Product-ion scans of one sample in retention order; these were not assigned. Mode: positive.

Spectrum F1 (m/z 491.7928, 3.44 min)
133.0855/100, 89.0596/93, 483.2815/67, 177.1111/42, 221.1391/40, 166.0891/38, 483.7817/35, 188.1044/30, 254.1444/26, 232.1308/26, 210.1175/21, 144.0782/16, 481.3010/12, 472.2896/10, 165.0775/9, 251.0832/9, 219.1221/9, 481.8021/8, 480.7998/8, 134.0920/7, 199.1216/7, 472.8005/7, 90.0598/6, 276.1579/6, 262.1274/6, 450.7767/6, 320.1811/6, 243.1536/6, 193.0450/6, 439.2570/6, 207.0549/6, 277.0946/5

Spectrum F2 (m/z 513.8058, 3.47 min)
133.0856/100, 89.0600/84, 505.2922/72, 513.8042/43, 177.1112/40, 502.8172/39, 166.0914/39, 505.7935/37, 210.1167/35, 144.0784/33, 188.1021/32, 276.1595/30, 232.1305/19, 221.1379/18, 243.1499/16, 254.1437/13, 503.3152/13, 175.0982/13, 494.2960/13, 265.1688/11, 494.8112/10, 277.0997/10, 512.2722/10, 506.2925/9, 483.2812/9, 495.2966/9, 207.0547/8, 219.1227/8, 233.0706/7, 295.6887/7

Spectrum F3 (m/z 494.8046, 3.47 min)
89.0595/100, 133.0856/79, 177.1126/70, 155.0993/25, 102.0672/21, 221.1394/20, 199.1259/19, 124.0809/16, 87.0426/11, 80.0543/11, 131.0695/9, 243.1545/9, 188.1039/7, 265.1639/7, 117.0897/5, 168.1064/5, 190.1207/5, 283.1741/4, 90.0624/4, 107.0695/4, 146.0966/4, 210.1181/4, 229.0538/4, 134.0893/3, 103.0402/3, 491.7556/3, 217.1091/3, 175.0971/3

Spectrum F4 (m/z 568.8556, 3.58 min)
133.0858/100, 89.0592/88, 177.1130/56, 567.3028/43, 210.1168/29, 221.1371/27, 166.0905/22, 144.0764/21, 254.1443/18, 188.1051/17, 243.1544/17, 199.1254/15, 102.0669/15, 232.1302/14, 265.1628/13, 276.1543/11, 175.0978/10, 87.0427/10, 568.8518/9, 80.0533/8, 134.0892/8, 131.0694/8, 560.3308/7, 309.1969/7, 90.0650/6, 107.0671/5, 287.1543/5, 124.0809/5, 560.8372/5, 283.1785/4

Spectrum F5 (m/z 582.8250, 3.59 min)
582.8268/100, 579.8470/27, 144.0773/21, 89.0595/20, 133.0870/19, 571.3326/17, 571.8405/12, 580.3470/9, 580.8488/9, 177.1123/8, 188.1055/8, 166.0901/7, 232.1278/7, 210.1163/7, 579.3151/6, 254.1439/4, 219.1226/3, 320.1811/3, 298.1745/3, 276.1531/3, 221.1372/3, 237.0748/3, 571.7927/2, 193.0515/2, 259.1208/2, 569.3165/2, 397.2394/2, 303.1381/2, 580.1864/2, 572.3562/2

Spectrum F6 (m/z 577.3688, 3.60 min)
89.0600/100, 133.0845/90, 571.3378/69, 177.1125/67, 166.0909/49, 568.8574/40, 221.1389/33, 103.0377/29, 575.3123/29, 276.1571/27, 254.1423/24, 144.0788/23, 193.0518/22, 188.1033/21, 569.3554/21, 574.3392/20, 298.1713/19, 574.2963/18, 574.7888/18, 210.1182/17, 134.0914/17, 571.8272/15, 87.0449/15, 572.3401/15, 575.8273/14, 107.0687/13, 103.0731/13, 199.1275/13, 525.2980/12, 560.8322/12, 243.1507/11, 232.1331/11, 575.1846/11, 569.3068/11

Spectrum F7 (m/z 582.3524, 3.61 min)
133.0847/100, 177.1124/75, 89.0589/66, 221.1380/36, 199.1269/23, 580.3497/20, 579.8426/19, 155.0988/18, 243.1524/15, 87.0428/14, 265.1660/14, 571.8372/13, 210.1164/10, 254.1432/10, 178.1170/9, 571.3386/8, 579.3187/7, 134.0897/7, 124.0821/7, 166.0916/7, 232.1280/7, 144.0747/7, 309.1950/6, 175.0930/5, 219.1239/5, 283.1748/5, 287.1717/5, 168.1060/4, 276.1568/4, 575.8499/4, 157.0859/4, 239.1476/4, 80.0526/4, 397.2471/4, 549.3306/4, 90.0632/4

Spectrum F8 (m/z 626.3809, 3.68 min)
623.0318/100, 133.0858/40, 89.0602/32, 624.0356/30, 177.1124/25, 221.1391/17, 199.1264/12, 243.1530/11, 623.8756/10, 541.0084/9, 155.1004/6, 146.0939/5, 175.0991/5, 265.1597/5, 131.0699/5, 87.0451/5, 166.0889/5, 245.9359/5, 287.9473/5, 624.3729/4, 622.0262/4, 124.0805/4, 212.9151/3, 102.0680/3, 478.9913/3, 290.9339/3, 80.0540/3, 283.1742/3, 393.9666/3

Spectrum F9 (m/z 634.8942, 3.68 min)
633.3389/100, 89.0592/90, 133.0856/90, 177.1122/54, 221.1363/30, 166.0922/22, 634.8990/22, 188.1051/21, 134.0902/13, 510.2261/13, 131.0685/12, 124.0809/12, 254.1415/12, 309.1868/11, 265.1694/11, 155.0973/10, 144.0763/10, 276.1612/10, 117.0904/10, 622.8578/9, 298.1695/9, 507.2791/8, 219.1207/8, 631.3557/8, 175.0923/8, 232.1350/8, 199.1250/7, 317.7032/7, 343.1295/7, 102.0682/7, 287.1726/7, 353.2149/6, 243.1500/6, 199.0948/6, 631.8576/6, 632.8554/6

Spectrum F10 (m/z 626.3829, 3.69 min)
623.0337/100, 624.0333/29, 133.0850/21, 89.0598/21, 177.1112/17, 221.1407/13, 199.1257/8, 541.0092/8, 243.1520/8, 155.1002/7, 245.9374/5, 623.8624/5, 265.1667/4, 175.0981/4, 393.9735/4, 559.0137/4, 164.1026/4, 622.0209/3, 247.9334/3

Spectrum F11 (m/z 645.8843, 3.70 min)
89.0590/100, 133.0856/100, 177.1118/67, 645.8846/61, 221.1383/37, 637.3733/34, 243.1528/27, 634.8983/22, 643.9049/21, 643.4197/17, 635.3958/15, 87.0427/15, 166.0901/14, 276.1614/13, 638.3634/12, 415.2419/12, 155.0998/12, 102.0670/11, 188.0994/11, 166.0662/10, 298.6746/10, 124.0830/10, 644.0143/10, 265.1673/9, 173.0823/9, 180.1031/9, 254.1426/8, 339.7208/8, 397.2521/8, 309.1987/8, 232.1270/8, 617.3714/8, 144.0772/8, 523.2747/7, 103.0406/7

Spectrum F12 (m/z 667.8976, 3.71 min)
667.8958/100, 89.0593/43, 133.0870/38, 665.4209/35, 177.1115/31, 659.8869/26, 665.9199/25, 656.9053/18, 659.3810/17, 276.1588/11, 298.1622/11, 221.1395/9, 254.1444/8, 657.3619/7, 665.3339/7, 144.0819/6, 637.3656/6, 660.3909/6, 657.9105/6, 327.1965/6, 219.1349/5, 546.3370/5, 481.2441/5, 175.0980/5, 109.0558/4, 143.8357/4, 594.0784/4

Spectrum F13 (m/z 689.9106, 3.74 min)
689.9099/100, 133.0863/66, 687.4299/38, 89.0584/31, 687.9351/29, 681.3986/26, 177.1120/23, 678.9272/19, 681.9007/16, 87.0418/14, 680.4120/10, 132.0735/8, 144.0773/8, 233.0712/7, 309.1988/7, 255.1550/7, 598.1656/7, 280.0731/7, 265.1678/7, 679.4305/7, 213.1105/6, 679.9310/6, 573.1729/6

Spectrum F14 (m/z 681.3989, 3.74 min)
89.0594/100, 133.0852/76, 177.1119/29, 678.9119/25, 681.4045/22, 124.0833/21, 221.1400/21, 254.1421/20, 131.0699/19, 90.0614/17, 232.1280/16, 166.0883/15, 677.8665/15, 309.1841/14, 210.1155/14, 678.3718/14, 134.0915/13, 678.3265/13, 383.7494/13, 102.0668/12, 679.4149/12, 679.8823/11, 188.1027/11, 391.1959/11, 113.0557/11, 298.1793/10, 276.1575/10, 107.0718/10, 177.0538/10, 331.1724/9, 390.2277/9, 87.0469/9, 353.2192/9, 339.1178/8, 601.3173/8, 233.1371/8

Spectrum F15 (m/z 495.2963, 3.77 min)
414.3369/100, 396.3262/52, 415.3400/27, 495.2969/17, 397.3310/15, 416.3406/4

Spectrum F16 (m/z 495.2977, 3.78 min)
414.3378/100, 396.3257/57, 415.3392/27, 495.2979/20, 397.3294/17, 89.0595/8, 133.0856/7, 177.1124/4, 416.3418/3

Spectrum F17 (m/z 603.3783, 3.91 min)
215.1272/100, 603.3762/22, 585.3514/20, 567.3366/18, 303.1787/18, 216.1303/16, 133.0857/16, 259.1543/15, 180.1014/13, 89.0593/7, 197.1160/7, 177.1131/6, 568.3444/5, 347.2064/5, 241.1449/4, 435.2592/4, 315.1338/3, 586.3552/3

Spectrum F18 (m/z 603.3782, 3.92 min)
215.1282/100, 603.3787/17, 216.1326/12, 303.1791/11, 259.1535/11, 89.0593/11, 585.3500/10, 133.0877/9, 567.3466/8, 180.1016/7, 177.1125/7, 197.1178/5, 347.2036/5, 601.3309/4, 568.3394/4, 301.1594/4, 601.6797/4, 435.2681/3

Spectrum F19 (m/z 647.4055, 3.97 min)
215.1280/100, 647.4052/26, 259.1510/21, 133.0845/12, 303.1797/12, 629.3710/10, 89.0594/10, 611.3659/9, 197.1167/9, 216.1317/7, 347.2123/7, 241.1443/5, 304.1833/4, 125.0957/3, 463.2541/3

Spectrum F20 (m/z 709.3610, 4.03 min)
709.3594/100, 177.1136/9, 651.3478/9, 707.4075/9, 89.0612/7, 225.1846/7, 706.4104/7, 652.3669/7, 279.1849/5, 356.7195/5, 365.1923/5, 259.1577/4, 567.2574/4, 113.0600/4, 166.0818/4, 706.9127/4, 356.1524/4, 476.1898/4, 495.2529/4, 706.3459/4, 146.0943/4, 191.0989/3, 706.2756/3, 173.9967/3, 215.1222/3, 441.1323/3, 501.3183/3, 185.1165/3, 204.1027/3, 210.0993/3, 256.1238/3, 568.0871/3, 707.2809/3, 138.0607/3, 441.2694/3, 529.9373/3

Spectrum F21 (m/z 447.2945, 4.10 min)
447.2938/100, 193.0505/12, 237.0730/10, 430.3344/7, 403.1085/4, 429.1223/3, 133.0997/3, 431.3400/3, 161.1283/3, 445.7771/2, 274.1400/2, 80.0555/2, 180.1004/2, 273.2247/2, 428.3251/2, 127.0682/2, 376.0946/2, 163.0960/2, 387.1794/2, 211.1367/2, 223.1805/2, 273.1708/2, 351.1557/2, 152.9756/2, 137.1349/2, 370.1568/2, 285.1888/2, 137.0626/2, 189.0444/2, 226.1172/2, 413.2966/2, 429.0543/2, 85.0658/2, 126.0888/2, 139.0406/2, 145.1054/2

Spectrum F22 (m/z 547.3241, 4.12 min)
547.3207/100, 298.1664/21, 297.1629/14, 422.2456/14, 133.0853/13, 272.1540/12, 545.3134/10, 199.1293/9, 89.0593/9, 299.1748/9, 423.2499/9, 177.1127/9, 124.0810/7, 271.1446/6, 239.1529/5, 102.0678/4, 213.1411/4, 276.1577/3, 221.1407/3, 225.1409/3, 168.1076/3, 406.2081/3, 117.0894/3, 200.1300/3, 283.1430/3, 305.1696/2, 273.1544/2, 348.1962/2, 197.1072/2, 223.1325/2, 544.2733/2, 265.1660/2, 424.2610/2, 253.1687/2, 267.0956/2, 455.1092/2

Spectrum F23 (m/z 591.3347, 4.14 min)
591.3328/100, 588.3495/11, 470.2637/10, 133.0846/9, 124.0829/7, 89.0610/7, 232.1293/6, 420.2339/6, 177.1068/6, 235.7930/6, 589.2983/6, 210.1215/6, 166.0891/5, 464.2151/4, 199.1292/4, 285.1242/4, 269.1400/4, 405.2064/4, 309.1595/4, 589.3383/4, 343.1467/4, 419.2266/4, 503.0294/4, 205.1124/4, 350.1651/4, 364.1595/4, 148.0122/4, 244.1163/4, 344.1710/4, 377.0224/4, 221.1515/3, 345.1844/3, 525.2842/3, 131.0022/3, 169.0618/3, 589.0726/3

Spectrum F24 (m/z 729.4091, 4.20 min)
499.2593/100, 305.1274/36, 500.2610/29, 287.1187/24, 269.1061/18, 306.1324/5, 288.1223/4, 501.2653/4, 251.0948/3, 323.1379/3, 517.2727/3

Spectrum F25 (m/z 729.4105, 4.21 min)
499.2585/100, 305.1273/41, 500.2594/29, 287.1169/28, 269.1058/11, 251.0975/7, 517.2721/5, 501.2647/4, 323.1402/4, 727.4203/4, 306.1323/3

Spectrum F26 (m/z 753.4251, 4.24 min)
753.4241/100, 229.1408/13, 750.4623/7, 749.4573/6, 563.1500/4, 414.1450/4, 334.1568/4, 184.1068/3, 230.1503/3, 669.4209/3, 389.2134/3, 297.1517/3, 411.1196/3, 516.7712/3, 303.1714/3, 174.0499/3, 551.3078/3, 719.9220/3, 730.7606/3, 325.2013/3, 458.0486/3, 273.1768/3, 303.0269/3, 732.4398/3, 187.0708/3, 239.1847/3, 398.2765/3, 609.7243/3, 626.5301/3, 644.3497/3, 134.0693/3, 289.1507/3, 332.1683/3, 751.4299/3, 298.2434/3, 689.4008/3

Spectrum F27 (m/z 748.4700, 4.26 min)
229.1438/100, 748.4708/53, 731.4457/20, 133.0840/17, 321.2481/14, 317.1967/14, 303.1691/13, 180.1026/12, 308.0965/12, 407.2639/11, 239.8849/11, 719.8926/11, 607.6201/10, 595.3485/10, 249.0178/10, 323.8791/10, 293.1978/9, 447.1558/9, 460.2318/9, 201.1626/9, 255.1592/8, 613.3956/8, 723.0317/8, 239.0811/8, 621.5481/8, 746.3853/8, 181.1037/8, 453.2155/8, 458.2556/8, 616.3403/8, 671.3787/8, 247.0856/8, 601.3203/8, 679.8097/8, 746.3416/8, 418.1801/7

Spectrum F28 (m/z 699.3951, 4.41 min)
407.2182/100, 408.2254/26, 282.1346/22, 264.1273/15, 210.1142/14, 347.1985/13, 389.2076/11, 379.2169/11, 345.1834/8, 595.3431/8, 174.0873/7, 194.1143/6, 192.1028/6, 175.1016/6, 409.2207/5, 222.1172/5, 470.2645/4, 255.8267/4, 280.1148/4, 122.1001/4, 89.0586/4, 168.0988/4, 312.3276/4, 283.0905/3, 607.3233/3, 275.1731/3, 213.0465/3, 616.3004/3, 303.1763/3, 622.0264/3

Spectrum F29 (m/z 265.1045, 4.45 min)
265.1068/100, 214.2274/12, 262.2366/9, 172.9478/9, 187.0050/8, 173.1513/8, 256.0541/8, 260.1462/8, 256.2209/7, 247.0097/6

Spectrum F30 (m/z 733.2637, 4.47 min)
733.2651/100, 143.1072/64, 731.3685/20, 643.9996/18, 133.0900/17, 180.1049/13, 238.0757/13, 209.1270/12, 146.0723/10, 289.2063/10, 332.2527/10, 730.3028/9, 252.1664/9, 257.0879/9, 129.0558/8, 216.9268/8, 409.1795/8, 524.2019/8, 726.9329/8, 162.0871/8, 387.1543/8, 393.2229/8, 459.0341/8, 168.0935/8, 441.2759/8, 485.0755/8, 283.2003/8, 363.1388/8, 309.1759/7, 327.2154/7, 481.1045/7, 518.1711/7, 711.9333/7, 731.2776/7, 301.1495/7, 726.3854/7

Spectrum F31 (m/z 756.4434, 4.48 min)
756.4425/100, 193.0494/16, 385.0916/13, 429.1290/9, 317.1998/9, 311.1525/8, 430.1138/7, 579.2548/7, 441.1675/6, 639.3503/6, 273.1045/6, 431.7699/6, 133.0829/6, 173.1318/6, 190.1162/6, 336.1540/6, 753.4537/6, 96.0884/5, 419.0811/5, 594.8647/5, 206.0829/5, 574.2338/5, 433.2047/5, 473.1373/5, 121.0894/5, 347.1618/5, 354.1562/5, 436.2265/5, 551.2120/5, 600.1096/5, 717.4047/5, 754.2768/5, 269.1390/5, 137.0581/5, 191.0782/5, 340.8529/5

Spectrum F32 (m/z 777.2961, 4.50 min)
777.2914/100, 143.1065/29, 180.1027/16, 133.0858/15, 486.2579/13, 103.0387/11, 632.2194/10, 617.3300/10, 773.4011/10, 342.0983/10, 535.5156/10, 669.0085/9, 774.2659/9, 323.2660/9, 537.2512/9, 359.1572/9, 607.8802/8, 137.1364/8, 181.1012/8, 696.3765/8, 208.1002/8, 455.2800/8, 554.2469/8, 603.2153/8, 773.3396/8, 303.1102/7, 305.1530/7, 603.8851/7, 219.1419/7, 246.0830/7, 470.2481/7, 503.0057/7, 305.1848/7, 363.1489/7, 315.1662/7, 333.2513/7

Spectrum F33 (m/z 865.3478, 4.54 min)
865.3514/100, 595.3474/19, 474.1411/14, 356.1132/11, 806.0435/11, 452.2269/11, 430.1208/10, 145.0233/10, 463.2657/9, 727.3633/9, 258.1733/9, 415.1979/9, 89.0595/9, 846.4065/9, 861.3793/9, 111.0409/8, 219.0651/8, 353.1565/8, 862.4713/8, 133.0844/8, 147.1185/8, 443.2076/8, 548.3013/8, 121.1020/8, 167.0810/8, 195.0808/8, 290.0777/8, 304.0774/8, 381.1877/8, 637.2632/8, 238.0823/7, 265.0925/7, 275.0940/7, 285.1011/7, 461.9452/7, 791.9377/7

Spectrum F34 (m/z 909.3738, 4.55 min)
909.3699/100, 89.0604/13, 907.4686/12, 595.3484/11, 529.7973/9, 905.3987/9, 398.1698/8, 675.3188/8, 196.9465/8, 299.1171/8, 403.2170/8, 405.7546/8, 137.0741/7, 152.0600/7, 352.0927/7, 587.3185/7, 633.2779/7, 809.5406/7, 409.0889/7, 905.5086/7, 134.0918/7, 153.0318/7, 362.1904/7, 415.2861/7, 558.7024/7, 766.2879/7, 222.0222/7, 235.0814/7, 393.1939/7, 539.2281/7, 633.2010/7, 111.0884/6, 169.0978/6, 174.0777/6, 182.0546/6, 488.1809/6

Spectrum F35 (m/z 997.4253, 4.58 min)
997.4228/100, 993.4665/26, 375.1400/13, 703.2682/13, 626.7509/13, 403.0811/12, 135.0783/11, 588.2629/11, 257.0460/11, 439.1875/11, 95.0506/11, 338.2237/10, 466.2511/10, 481.2002/10, 144.0930/10, 291.0737/10, 378.2043/10, 166.0785/9, 182.0846/9, 323.1395/9, 491.2433/9, 880.5391/9, 957.2700/9, 174.0910/9, 220.0971/9, 228.0759/9, 241.0945/9, 341.1844/9, 539.2552/9, 549.3868/9, 600.7300/9, 689.3260/9, 980.1166/9, 994.5364/9, 430.1073/8, 443.2931/8

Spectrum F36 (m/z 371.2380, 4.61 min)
371.2395/100, 369.2292/16, 369.2032/15, 177.1286/8, 237.1490/8, 133.9355/7, 297.1241/5, 329.2024/5, 121.1048/5, 206.0503/5, 131.0840/5, 81.0679/5, 163.0741/5, 193.0785/5, 185.1282/4, 238.1667/4, 249.0251/4, 271.1201/4, 330.2031/4, 349.0066/4, 144.9955/4, 173.1339/4, 132.0775/4, 308.2366/4, 325.2578/4, 133.0891/4, 163.1547/4, 263.2113/4, 311.2315/4, 296.8780/4, 313.1330/4, 269.9456/4, 196.0961/3, 353.1082/3, 368.1583/3, 369.1191/3

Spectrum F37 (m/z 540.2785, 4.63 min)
162.1123/100, 171.1394/18, 95.0885/16, 136.1010/16, 291.1660/16, 253.1378/15, 339.2258/15, 163.1082/15, 226.1967/14, 102.0642/13, 349.1544/13, 225.1552/13, 162.0195/12, 231.1677/12, 346.1884/12, 491.7049/12, 513.2883/12, 421.1826/12, 479.3329/12, 523.2819/12, 537.3445/11, 87.0478/11, 447.1971/11, 505.2866/11, 79.0552/11, 160.1262/11, 187.1548/11, 470.7751/11, 531.8356/11, 255.0481/10, 334.2768/10, 462.2074/10, 214.1401/10, 236.1664/10, 485.5292/10, 210.1160/9

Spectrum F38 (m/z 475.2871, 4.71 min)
475.2882/100, 281.1717/10, 473.2786/10, 147.0826/9, 95.0470/8, 429.2928/8, 151.1149/7, 300.1906/7, 85.0615/7, 270.1428/7, 275.1767/7, 397.3304/7, 456.7246/7, 222.0964/7, 158.0255/7, 203.1416/7, 205.1267/7, 400.0387/7, 131.0065/6, 135.0742/6, 156.0647/6, 353.2700/6, 451.2336/6, 155.1059/6, 237.0725/6, 315.2328/6, 341.2063/6, 433.0280/6, 133.0849/6, 291.1114/6, 455.7009/6, 118.9658/6, 143.0863/6, 318.0678/6, 447.1657/6, 197.1352/5

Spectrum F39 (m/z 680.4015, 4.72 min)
680.4105/100, 455.2227/24, 310.1763/19, 536.3080/15, 543.2211/15, 387.1583/14, 143.0583/13, 352.2257/13, 89.0583/13, 290.0082/13, 676.4058/13, 678.4025/13, 481.2847/12, 671.6537/12, 417.1971/12, 279.0922/12, 305.1923/12, 591.3531/11, 277.2209/11, 474.9054/11, 582.3094/11, 203.1060/11, 595.3178/11, 244.1562/10, 395.2321/10, 505.2896/10, 617.9127/10, 267.0569/10, 335.1894/10, 398.2184/10, 513.7540/10, 563.1829/10, 615.9797/10, 670.3980/10, 678.8618/9, 177.1063/9

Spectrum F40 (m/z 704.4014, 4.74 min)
704.4036/100, 455.2291/34, 129.0992/24, 702.3332/24, 585.4007/22, 310.1761/21, 133.0847/20, 702.3996/20, 225.1876/18, 336.1537/17, 701.4041/16, 336.1314/15, 593.6239/15, 146.0628/14, 239.1510/14, 311.1841/14, 613.2538/14, 274.1611/14, 297.1537/14, 89.0477/13, 120.0853/12, 456.2559/12, 537.2681/12, 561.2097/12, 696.3045/11, 389.2622/11, 147.1167/11, 409.1485/11, 410.1774/11, 437.1969/11, 226.1909/10, 244.0960/10, 467.3116/10, 541.2670/10, 666.3549/10, 271.9849/10

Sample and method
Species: Homo sapiens
Acquired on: maXis impact HD
Preparation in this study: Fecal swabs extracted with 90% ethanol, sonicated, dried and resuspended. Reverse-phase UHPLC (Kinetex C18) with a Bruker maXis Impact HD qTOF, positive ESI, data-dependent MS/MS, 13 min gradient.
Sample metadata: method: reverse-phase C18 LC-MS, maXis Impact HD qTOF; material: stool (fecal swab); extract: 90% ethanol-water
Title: American Gut Phase 1 - Metabolomics
Tags: human, stool, fecal, metabolome
